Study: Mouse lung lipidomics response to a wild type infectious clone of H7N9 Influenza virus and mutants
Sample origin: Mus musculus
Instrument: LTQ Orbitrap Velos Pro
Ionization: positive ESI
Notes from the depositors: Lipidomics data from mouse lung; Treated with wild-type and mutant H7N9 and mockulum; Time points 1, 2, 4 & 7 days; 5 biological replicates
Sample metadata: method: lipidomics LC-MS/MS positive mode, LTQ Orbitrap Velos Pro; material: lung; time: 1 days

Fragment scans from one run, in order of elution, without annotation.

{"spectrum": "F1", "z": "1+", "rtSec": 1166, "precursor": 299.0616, "data": [[199.0374,14],[225.1989,7],[239.1618,17],[256.2708,20],[257.1185,6],[264.1620,5],[267.2471,22],[281.1797,33],[282.2341,13],[283.0136,100]]}

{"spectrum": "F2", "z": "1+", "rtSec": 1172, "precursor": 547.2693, "data": [[362.3608,10],[484.2921,15],[487.3406,15],[490.1475,10],[491.3072,31],[502.4380,25],[511.3574,10],[529.2609,100],[530.3133,41],[531.2193,12]]}

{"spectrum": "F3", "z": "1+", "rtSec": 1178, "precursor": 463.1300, "data": [[297.1286,12],[381.1315,4],[400.2187,6],[403.3402,7],[418.3479,5],[419.1962,5],[444.3352,7],[445.3217,43],[446.2097,100]]}

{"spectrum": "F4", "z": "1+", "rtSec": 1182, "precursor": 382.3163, "data": [[103.0592,100],[175.0601,51],[308.1858,5],[319.2447,5],[337.3102,26],[346.2854,5],[364.3858,35],[365.3443,8]]}

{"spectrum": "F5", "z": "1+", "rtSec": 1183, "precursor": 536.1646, "data": [[149.0449,63],[167.0554,13],[221.0843,12],[223.0634,10],[281.0514,79],[299.0620,100],[341.0182,10],[344.9765,27],[359.0286,15],[415.0370,40]]}

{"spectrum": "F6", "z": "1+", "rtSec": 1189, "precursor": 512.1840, "data": [[225.0630,5],[299.0380,5],[373.1248,8],[374.1439,5],[375.1245,18],[449.1653,48],[465.4995,5],[466.9682,100],[493.3940,8],[494.3481,5]]}

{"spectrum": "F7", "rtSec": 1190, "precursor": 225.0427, "data": [[179.1084,10],[183.1323,7],[189.0517,13],[193.1032,5],[207.0858,39],[208.0767,4],[208.9667,100]]}

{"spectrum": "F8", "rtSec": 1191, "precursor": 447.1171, "data": [[149.0450,24],[151.0416,12],[167.0547,7],[341.0169,14],[342.0172,13],[343.0156,65],[359.0287,19],[360.0302,16],[361.0259,100],[431.0884,9]]}

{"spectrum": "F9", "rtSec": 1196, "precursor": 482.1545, "data": [[104.1070,100],[105.1103,8],[181.0257,9],[184.0733,17],[240.0994,8],[241.1029,5]]}

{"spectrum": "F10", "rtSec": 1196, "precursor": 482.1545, "data": [[104.0595,52],[181.0530,5],[240.1283,11],[241.1424,7],[341.4078,5],[419.3466,10],[421.3158,8],[437.3351,16],[464.3489,30],[465.3997,100]]}

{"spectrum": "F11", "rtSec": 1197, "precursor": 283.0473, "data": [[153.1252,4],[222.9094,7],[225.0497,5],[227.1609,6],[237.2069,10],[247.3007,23],[251.2571,5],[265.2156,100],[266.1331,13],[266.9575,11]]}

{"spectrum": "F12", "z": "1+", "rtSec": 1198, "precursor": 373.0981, "data": [[283.2631,100],[284.2666,25],[287.0063,17],[357.0668,11]]}

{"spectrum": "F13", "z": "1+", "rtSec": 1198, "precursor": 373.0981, "data": [[283.2352,50],[284.2598,14],[328.2135,5],[355.2041,5],[357.0703,100]]}

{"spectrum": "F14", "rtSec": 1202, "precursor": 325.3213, "data": [[93.8661,53],[97.1012,61],[109.1015,88],[123.1161,99],[126.8777,49],[175.9351,55],[184.8898,100],[293.1965,55],[307.2554,63],[309.9627,84]]}

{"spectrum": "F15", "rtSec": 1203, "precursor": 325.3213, "data": [[179.1760,6],[211.1497,4],[265.2520,6],[267.1562,6],[279.2927,6],[280.2625,20],[281.1342,6],[289.3092,12],[307.2037,100],[308.0917,9]]}

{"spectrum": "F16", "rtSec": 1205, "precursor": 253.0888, "data": [[139.1052,5],[165.1487,7],[193.1587,8],[194.9882,39],[197.1913,12],[207.2444,10],[210.9912,71],[211.9975,5],[217.1958,23],[235.1561,100]]}

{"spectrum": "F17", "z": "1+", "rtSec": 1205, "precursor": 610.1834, "data": [[149.0448,44],[221.0840,58],[239.0945,27],[266.9987,17],[281.0510,34],[285.0095,100],[299.0616,47],[344.9761,15],[355.0695,94],[400.9837,29]]}

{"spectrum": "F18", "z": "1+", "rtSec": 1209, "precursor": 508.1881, "data": [[148.9758,9],[166.9595,7],[222.9930,14],[297.0056,15],[367.2866,5],[371.0874,35],[445.1017,59],[463.0140,100],[490.3654,5]]}

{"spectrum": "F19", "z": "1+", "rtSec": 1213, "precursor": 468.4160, "data": [[155.1489,10],[306.2181,8],[336.3754,13],[405.3778,10],[423.3348,43],[436.4488,100],[437.4270,38],[450.3797,23],[451.3706,30],[452.4239,6]]}

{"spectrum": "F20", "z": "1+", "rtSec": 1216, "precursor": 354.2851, "data": [[103.0554,100],[175.0273,64],[266.9122,12],[309.2603,5],[336.2739,13],[337.2015,35]]}

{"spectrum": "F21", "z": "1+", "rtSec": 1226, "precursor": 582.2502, "data": [[244.9976,6],[321.0288,15],[377.0916,63],[433.1539,100]]}

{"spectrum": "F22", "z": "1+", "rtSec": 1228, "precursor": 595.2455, "data": [[184.1199,30],[431.3119,13],[465.4392,12],[534.8906,15],[537.2427,34],[550.4865,19],[576.6924,20],[577.5540,100],[578.4641,20],[586.2554,30]]}

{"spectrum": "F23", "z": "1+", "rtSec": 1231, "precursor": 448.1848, "data": [[361.2283,4],[371.0950,12],[372.1025,100],[393.1049,6],[403.3846,13],[404.1838,32],[431.3002,12]]}

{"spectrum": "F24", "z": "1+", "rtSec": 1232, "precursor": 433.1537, "data": [[244.9383,8],[320.8894,32],[322.8587,20],[377.0592,100],[378.0740,4],[415.3299,12]]}

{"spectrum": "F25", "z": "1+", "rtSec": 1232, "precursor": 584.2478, "data": [[244.9975,5],[321.0289,14],[377.0916,65],[378.0946,4],[379.0965,5],[433.1539,100],[434.1574,5],[435.1602,10]]}

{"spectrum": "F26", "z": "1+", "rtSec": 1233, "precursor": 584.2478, "data": [[433.1659,100],[434.1621,9],[435.1724,12],[539.2428,22]]}

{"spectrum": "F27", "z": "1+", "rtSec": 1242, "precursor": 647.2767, "data": [[183.9272,58],[517.3969,32],[546.6980,36],[584.4511,71],[587.4213,65],[589.4998,49],[612.4530,33],[628.6423,36],[629.5646,100],[630.3924,83]]}

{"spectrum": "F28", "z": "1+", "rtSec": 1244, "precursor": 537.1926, "data": [[147.0205,22],[149.0448,34],[281.0511,33],[282.0515,32],[299.0617,37],[300.0621,41],[321.0286,80],[377.0914,100],[416.0373,29],[481.1299,17]]}

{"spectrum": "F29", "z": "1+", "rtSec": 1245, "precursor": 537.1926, "data": [[281.0374,4],[282.0216,5],[377.0775,100],[433.1514,59],[481.1273,42],[504.1089,15],[520.0289,41]]}

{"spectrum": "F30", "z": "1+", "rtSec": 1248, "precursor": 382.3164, "data": [[103.0144,100],[175.0422,62],[337.2267,25],[346.1627,4],[364.3536,21],[365.3619,12]]}

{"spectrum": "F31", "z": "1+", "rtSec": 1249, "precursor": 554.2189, "data": [[327.2796,10],[433.2970,10],[473.4404,23],[491.4890,49],[494.2728,8],[496.1905,9],[509.4273,82],[518.2875,8],[536.3373,55],[537.3370,100]]}

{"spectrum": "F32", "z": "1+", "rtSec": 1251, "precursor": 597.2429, "data": [[456.4459,38],[523.3318,26],[534.5117,37],[537.3908,36],[539.4395,36],[551.5408,43],[552.4700,31],[578.5362,30],[579.3740,100],[580.1880,30]]}

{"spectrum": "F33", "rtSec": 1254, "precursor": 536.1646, "data": [[104.1070,13],[149.0448,50],[173.0807,18],[184.0732,27],[221.0842,13],[281.0511,83],[299.0617,100],[344.9762,16],[359.0285,17],[415.0366,59]]}

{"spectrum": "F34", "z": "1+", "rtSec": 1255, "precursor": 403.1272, "data": [[202.2167,9],[255.1191,4],[267.2693,6],[283.2633,100],[284.2669,29],[343.1957,6],[347.1419,5]]}

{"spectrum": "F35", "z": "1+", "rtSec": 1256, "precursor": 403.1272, "data": [[202.1390,16],[283.2321,100],[284.2931,30],[329.1018,34],[340.3055,21],[343.1139,30],[344.1644,9],[358.1885,25],[385.2251,46],[386.2537,13]]}

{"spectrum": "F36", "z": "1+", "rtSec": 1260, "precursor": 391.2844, "data": [[113.0735,35],[148.9402,97],[166.9779,18],[260.1552,4],[261.1211,20],[279.0676,100],[279.6962,5],[373.3159,9]]}

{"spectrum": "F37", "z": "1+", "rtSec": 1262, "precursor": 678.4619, "data": [[184.0732,100],[185.0955,5],[222.1754,4],[319.3028,4],[383.0325,4],[411.4080,5],[426.8858,4],[467.1605,10],[541.8468,4]]}

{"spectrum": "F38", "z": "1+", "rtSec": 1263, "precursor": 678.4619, "data": [[184.1033,4],[493.4560,5],[620.4374,100],[621.2595,5],[633.4907,10],[660.3986,16],[661.4681,13]]}

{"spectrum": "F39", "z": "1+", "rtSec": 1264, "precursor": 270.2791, "data": [[158.1243,100],[224.2158,6],[252.1740,54],[253.1614,25]]}

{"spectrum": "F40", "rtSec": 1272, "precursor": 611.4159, "data": [[149.0449,14],[221.0840,22],[222.0847,12],[239.0948,11],[285.0090,14],[299.0621,14],[300.0628,11],[355.0697,72],[356.0703,100],[416.0371,11]]}

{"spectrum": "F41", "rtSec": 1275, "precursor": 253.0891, "data": [[111.0743,8],[169.0923,11],[193.0497,19],[194.0952,9],[195.0032,41],[207.1771,13],[209.2062,7],[211.0027,88],[217.2387,15],[235.1857,100]]}

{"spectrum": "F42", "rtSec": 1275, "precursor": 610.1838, "data": [[149.0448,10],[221.0840,22],[239.0946,11],[281.0510,12],[285.0094,14],[299.0619,14],[355.0696,100],[400.9839,9],[415.0366,9]]}

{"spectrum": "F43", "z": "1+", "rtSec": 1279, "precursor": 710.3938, "data": [[525.5480,61],[624.9109,39],[629.6206,44],[637.4460,100],[647.5759,53],[668.5809,61],[678.5836,51],[691.9484,42],[692.7382,56],[693.6039,40]]}

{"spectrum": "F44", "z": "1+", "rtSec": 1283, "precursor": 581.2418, "data": [[147.1173,8],[239.0475,8],[337.0249,39],[393.0876,55],[394.0910,6],[469.1187,27],[470.1220,4],[525.1812,99],[526.1852,20],[581.2440,100]]}

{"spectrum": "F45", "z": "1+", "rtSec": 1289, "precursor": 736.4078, "data": [[184.0509,32],[185.1501,5],[551.5973,13],[637.4171,11],[719.0083,100],[736.4114,24]]}

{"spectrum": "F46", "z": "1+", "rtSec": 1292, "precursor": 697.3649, "data": [[512.4843,5],[573.6453,5],[599.5863,13],[636.6762,4],[637.3674,100],[638.4512,9],[639.3611,4],[659.4122,11],[679.4766,11]]}

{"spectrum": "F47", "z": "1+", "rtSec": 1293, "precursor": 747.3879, "data": [[184.1259,29],[463.1884,38],[606.5844,54],[649.6421,41],[659.3920,33],[662.3704,32],[703.3945,36],[718.2974,41],[729.4274,100],[730.5841,42]]}

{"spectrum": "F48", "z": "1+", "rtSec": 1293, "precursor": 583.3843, "data": [[219.1741,24],[337.0238,48],[338.0272,69],[339.0287,62],[394.0899,49],[395.0916,58],[470.1205,23],[471.1230,43],[526.1827,23],[527.1856,100]]}

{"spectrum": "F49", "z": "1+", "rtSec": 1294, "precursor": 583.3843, "data": [[219.1630,25],[434.1646,4],[526.2985,25],[527.2285,100],[527.8905,5],[538.1758,4]]}

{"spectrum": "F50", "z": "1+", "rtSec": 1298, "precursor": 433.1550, "data": [[215.1017,9],[222.9868,6],[244.9399,6],[271.1825,13],[279.0783,26],[320.9378,34],[322.8564,9],[335.1112,100],[377.0662,80],[415.2935,5]]}

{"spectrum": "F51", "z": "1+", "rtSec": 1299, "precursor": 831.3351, "data": [[116.9681,32],[184.0733,98],[185.0783,12],[195.0359,100],[207.9986,9],[413.0379,13],[469.1047,8],[525.1686,14],[659.2960,7],[742.7265,7]]}

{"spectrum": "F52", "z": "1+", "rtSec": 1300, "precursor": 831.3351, "data": [[194.9630,100],[645.7297,7],[646.6562,13],[659.4128,4],[743.5411,4],[785.9830,5],[812.5732,9],[813.6500,16]]}

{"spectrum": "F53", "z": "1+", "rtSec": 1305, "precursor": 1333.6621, "data": [[546.9927,56],[697.4015,100],[941.8618,47],[962.3729,52],[1052.5321,47],[1160.8353,54],[1248.3176,63],[1255.4869,48],[1303.7625,52],[1315.3469,48]]}

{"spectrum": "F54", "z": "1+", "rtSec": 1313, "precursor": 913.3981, "data": [[631.6183,32],[653.6880,42],[728.6501,27],[825.7877,69],[826.7283,74],[828.5933,59],[853.5323,38],[854.4990,57],[877.8701,43],[895.7351,100]]}

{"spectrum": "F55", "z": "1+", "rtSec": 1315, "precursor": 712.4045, "data": [[299.1627,28],[569.4287,100],[571.5090,21],[614.6566,35],[625.5206,19],[649.3904,35],[653.5430,26],[654.6036,24],[694.5066,64],[695.4856,23]]}

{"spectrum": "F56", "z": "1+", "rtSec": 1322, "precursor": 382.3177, "data": [[103.0755,100],[266.2652,6],[290.2567,8],[382.3138,11]]}

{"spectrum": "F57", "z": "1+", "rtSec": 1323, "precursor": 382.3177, "data": [[103.0171,100],[175.0641,64],[266.2796,7],[290.3000,7],[322.2486,7],[336.1344,8],[337.2437,30],[364.3015,37],[365.1942,9]]}

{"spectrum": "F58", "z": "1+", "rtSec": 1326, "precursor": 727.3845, "data": [[184.0727,11],[219.1752,7],[351.7046,6],[369.1827,36],[557.2087,19],[569.3207,6],[607.5673,10],[613.2661,76],[669.3315,100],[681.6556,5]]}

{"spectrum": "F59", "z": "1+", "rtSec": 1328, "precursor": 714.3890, "data": [[181.0260,4],[283.1093,5],[313.1199,11],[369.1829,57],[557.2061,33],[613.2689,100],[669.3315,100]]}

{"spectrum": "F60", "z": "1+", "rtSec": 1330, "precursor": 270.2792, "data": [[158.0643,100],[210.1096,5],[212.1353,5],[224.2527,5],[234.2109,12],[235.1405,6],[252.1807,53],[253.0840,46]]}
